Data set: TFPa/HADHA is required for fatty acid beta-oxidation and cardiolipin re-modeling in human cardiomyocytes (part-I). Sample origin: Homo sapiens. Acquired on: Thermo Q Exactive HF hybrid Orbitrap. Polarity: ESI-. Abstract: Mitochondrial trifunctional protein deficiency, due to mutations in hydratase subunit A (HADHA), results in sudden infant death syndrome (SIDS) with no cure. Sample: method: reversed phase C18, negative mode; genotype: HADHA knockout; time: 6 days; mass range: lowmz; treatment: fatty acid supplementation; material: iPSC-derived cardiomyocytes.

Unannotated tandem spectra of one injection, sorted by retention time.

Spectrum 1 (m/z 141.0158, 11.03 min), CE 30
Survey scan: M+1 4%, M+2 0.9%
    105.0073 -> 100
    139.0150 -> 93
    118.0272 -> 85
    117.9925 -> 84
    73.9752 -> 83
    128.1027 -> 82
    133.1473 -> 81
    88.8910 -> 79
    135.0248 -> 78
    103.1305 -> 78
    70.9179 -> 73
    105.9531 -> 73
    122.0365 -> 69

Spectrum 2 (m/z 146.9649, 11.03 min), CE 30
    70.6770 -> 100
    106.8735 -> 99
    97.2557 -> 96

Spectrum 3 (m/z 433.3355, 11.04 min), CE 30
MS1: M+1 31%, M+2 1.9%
    331.2670 -> 100
    373.3177 -> 59
    283.2642 -> 44
    256.0455 -> 32
    304.2549 -> 31
    265.7421 -> 29

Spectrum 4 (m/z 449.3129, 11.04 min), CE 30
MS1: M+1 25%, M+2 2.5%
    211.0527 -> 100
    176.9335 -> 94
    351.4012 -> 82
    201.0887 -> 80

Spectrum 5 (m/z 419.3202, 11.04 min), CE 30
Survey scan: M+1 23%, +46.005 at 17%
    255.2325 -> 100
    98.2135 -> 77
    288.6348 -> 70

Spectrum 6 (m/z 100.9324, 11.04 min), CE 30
    100.9323 -> 100
    80.8705 -> 1

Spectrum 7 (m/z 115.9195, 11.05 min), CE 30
    115.9196 -> 100
    89.0133 -> 27
    72.9024 -> 6

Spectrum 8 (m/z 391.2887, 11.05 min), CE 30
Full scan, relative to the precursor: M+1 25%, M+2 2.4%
    331.2665 -> 100
    214.1797 -> 37
    214.1548 -> 16
    237.7299 -> 8
    146.9547 -> 7
    152.0534 -> 6

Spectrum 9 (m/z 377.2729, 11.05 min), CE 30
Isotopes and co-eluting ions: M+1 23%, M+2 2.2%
    213.0803 -> 100
    304.2570 -> 15
    350.0280 -> 12
    322.0589 -> 12
    73.9079 -> 9

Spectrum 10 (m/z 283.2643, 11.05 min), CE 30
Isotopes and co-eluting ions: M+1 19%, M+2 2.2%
    283.2642 -> 100
    70.8141 -> 1

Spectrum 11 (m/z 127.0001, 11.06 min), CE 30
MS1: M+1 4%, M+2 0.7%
    83.4042 -> 100
    71.6641 -> 87

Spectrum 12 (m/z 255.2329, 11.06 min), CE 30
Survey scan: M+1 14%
    255.2329 -> 100
    255.2980 -> 1

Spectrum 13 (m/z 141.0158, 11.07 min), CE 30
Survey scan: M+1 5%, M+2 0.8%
    125.4048 -> 100
    102.8384 -> 88
    75.7750 -> 86

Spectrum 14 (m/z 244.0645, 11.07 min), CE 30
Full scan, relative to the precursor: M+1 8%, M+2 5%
    184.0428 -> 100
    115.9195 -> 45
    100.9323 -> 18
    158.9743 -> 16
    166.0321 -> 12
    217.9014 -> 3

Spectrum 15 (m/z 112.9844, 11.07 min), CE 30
    95.9510 -> 100
    75.1610 -> 85
    85.9951 -> 80
    85.0642 -> 76

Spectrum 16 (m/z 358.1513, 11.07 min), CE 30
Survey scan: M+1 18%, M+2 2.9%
    184.0429 -> 100
    298.1301 -> 65
    166.0320 -> 20
    280.1179 -> 3
    72.0240 -> 2

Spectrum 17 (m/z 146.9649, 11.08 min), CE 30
    92.0096 -> 100
    71.3219 -> 99
    78.4458 -> 98
    127.0540 -> 97

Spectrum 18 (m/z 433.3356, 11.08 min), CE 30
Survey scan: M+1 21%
    216.9379 -> 100
    331.2683 -> 53
    274.2140 -> 30
    216.9586 -> 28
    255.0082 -> 27

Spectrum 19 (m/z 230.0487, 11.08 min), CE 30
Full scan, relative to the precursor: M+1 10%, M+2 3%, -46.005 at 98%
    214.2707 -> 100
    184.0436 -> 94
    160.2070 -> 21
    135.9354 -> 21

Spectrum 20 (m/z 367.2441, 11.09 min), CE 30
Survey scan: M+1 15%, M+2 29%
    217.0036 -> 100
    202.9874 -> 93
    283.2655 -> 37
    296.9989 -> 21
    322.2386 -> 21

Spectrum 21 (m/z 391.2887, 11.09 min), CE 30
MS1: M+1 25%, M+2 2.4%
    331.2677 -> 100
    98.8965 -> 9
    128.8472 -> 8
    161.1696 -> 8

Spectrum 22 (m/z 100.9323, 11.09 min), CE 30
    100.9323 -> 100
    99.9245 -> 78
    101.0593 -> 1

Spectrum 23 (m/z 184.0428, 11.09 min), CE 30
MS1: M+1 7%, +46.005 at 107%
    184.0428 -> 100
    166.0322 -> 14
    76.9687 -> 6
    94.9792 -> 3
    182.0267 -> 2
    78.9844 -> 1
    157.0513 -> 1

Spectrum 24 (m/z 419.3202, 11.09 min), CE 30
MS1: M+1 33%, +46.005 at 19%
    225.2631 -> 100
    113.0592 -> 91
    374.2271 -> 87
    160.9841 -> 86
    159.0662 -> 82
    372.2679 -> 78
    232.8795 -> 72

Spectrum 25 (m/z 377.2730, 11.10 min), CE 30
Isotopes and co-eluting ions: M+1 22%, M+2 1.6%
    86.9198 -> 100
    371.3192 -> 97
    143.0992 -> 90
    274.1068 -> 86

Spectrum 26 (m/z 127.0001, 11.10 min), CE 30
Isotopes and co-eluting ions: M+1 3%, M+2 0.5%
    84.9897 -> 100
    84.5227 -> 92

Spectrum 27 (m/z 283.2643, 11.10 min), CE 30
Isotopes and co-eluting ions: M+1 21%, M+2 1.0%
    283.2643 -> 100
    283.3385 -> 1
    283.3233 -> 1
    283.1904 -> 1
    283.1700 -> 1

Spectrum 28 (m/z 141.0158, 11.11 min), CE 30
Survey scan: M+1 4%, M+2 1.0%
    71.4336 -> 100

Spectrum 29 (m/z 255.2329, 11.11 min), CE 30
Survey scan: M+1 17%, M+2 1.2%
    255.2329 -> 100
    255.1698 -> 1
    255.2974 -> 1
    255.3123 -> 1

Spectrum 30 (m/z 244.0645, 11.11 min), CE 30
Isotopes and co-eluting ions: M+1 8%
    184.0428 -> 100
    115.9195 -> 33
    100.9325 -> 14
    158.9743 -> 14
    166.0321 -> 13
    217.9013 -> 3

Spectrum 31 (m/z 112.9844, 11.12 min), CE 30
    85.5984 -> 100

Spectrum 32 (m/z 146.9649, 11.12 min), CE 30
    130.4967 -> 100
    84.6428 -> 100
    83.9199 -> 99
    96.0493 -> 94
    77.3401 -> 81

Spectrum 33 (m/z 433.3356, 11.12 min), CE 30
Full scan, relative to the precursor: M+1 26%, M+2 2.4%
    331.2676 -> 100
    217.8798 -> 56
    283.2628 -> 31
    88.0644 -> 29
    73.1067 -> 26
    190.8853 -> 25

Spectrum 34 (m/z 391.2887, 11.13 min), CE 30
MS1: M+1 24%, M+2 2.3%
    331.2680 -> 100
    220.6130 -> 9
    147.7113 -> 7
    104.9696 -> 7
    108.6561 -> 6
    107.8389 -> 6

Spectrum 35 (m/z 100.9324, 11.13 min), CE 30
    100.9324 -> 100
    99.9246 -> 69
    99.9448 -> 1

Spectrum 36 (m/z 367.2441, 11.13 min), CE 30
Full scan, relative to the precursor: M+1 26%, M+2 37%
    202.9871 -> 100
    217.0021 -> 62
    174.9916 -> 19
    202.9671 -> 13
    236.8791 -> 13

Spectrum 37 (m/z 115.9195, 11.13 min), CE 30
    115.9195 -> 100
    99.9247 -> 24
    89.0133 -> 24

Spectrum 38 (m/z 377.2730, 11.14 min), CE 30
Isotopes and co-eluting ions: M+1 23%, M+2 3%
    262.8994 -> 100
    143.0875 -> 86
    215.8409 -> 83
    240.9552 -> 75

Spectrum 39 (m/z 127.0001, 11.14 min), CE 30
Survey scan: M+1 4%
    107.6406 -> 100
    100.8642 -> 97
    75.7147 -> 74
    104.1522 -> 70

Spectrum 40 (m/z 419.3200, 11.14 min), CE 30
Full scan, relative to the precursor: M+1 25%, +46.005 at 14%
    359.3017 -> 100
    381.7556 -> 80
    83.8863 -> 72
    79.9047 -> 71
    112.9848 -> 70

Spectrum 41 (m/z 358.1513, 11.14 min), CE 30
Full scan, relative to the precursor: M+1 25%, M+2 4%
    184.0429 -> 100
    298.1297 -> 65
    166.0323 -> 21
    124.1569 -> 3

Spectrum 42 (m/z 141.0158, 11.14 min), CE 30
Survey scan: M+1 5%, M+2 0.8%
    75.8958 -> 100
    83.9796 -> 79
    111.1014 -> 79

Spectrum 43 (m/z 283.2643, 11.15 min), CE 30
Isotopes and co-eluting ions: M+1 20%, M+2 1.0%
    283.2643 -> 100
    213.0773 -> 1
    70.8141 -> 1

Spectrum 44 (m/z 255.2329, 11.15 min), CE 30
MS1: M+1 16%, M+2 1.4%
    255.2329 -> 100
    255.1683 -> 1
    255.3154 -> 1

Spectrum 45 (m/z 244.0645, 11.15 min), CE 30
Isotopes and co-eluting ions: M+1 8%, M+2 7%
    115.9195 -> 100
    184.0428 -> 75
    158.9746 -> 42
    100.9323 -> 38
    217.9014 -> 9
    166.0324 -> 8
    116.9273 -> 3
    132.9224 -> 2

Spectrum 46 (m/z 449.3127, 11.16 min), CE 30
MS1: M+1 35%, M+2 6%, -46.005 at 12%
    220.6578 -> 100
    188.9091 -> 52
    374.2848 -> 46
    80.2350 -> 46
    81.8517 -> 43
    232.6838 -> 41
    136.9288 -> 39

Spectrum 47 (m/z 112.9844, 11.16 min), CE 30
    84.0411 -> 100
    103.1436 -> 82

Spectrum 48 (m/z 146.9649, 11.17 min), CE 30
    112.0991 -> 100
    146.9649 -> 98
    102.9896 -> 85

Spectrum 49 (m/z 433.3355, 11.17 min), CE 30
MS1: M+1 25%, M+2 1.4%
    217.8694 -> 100
    331.2681 -> 48
    192.9017 -> 28
    351.2536 -> 26
    414.9532 -> 22
    283.2625 -> 21

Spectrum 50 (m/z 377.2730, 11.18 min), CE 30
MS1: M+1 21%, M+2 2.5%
    83.0219 -> 100
    198.2303 -> 99
    283.9440 -> 99
    89.1093 -> 98

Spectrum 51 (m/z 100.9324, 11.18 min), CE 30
    100.9324 -> 100
    76.0133 -> 1
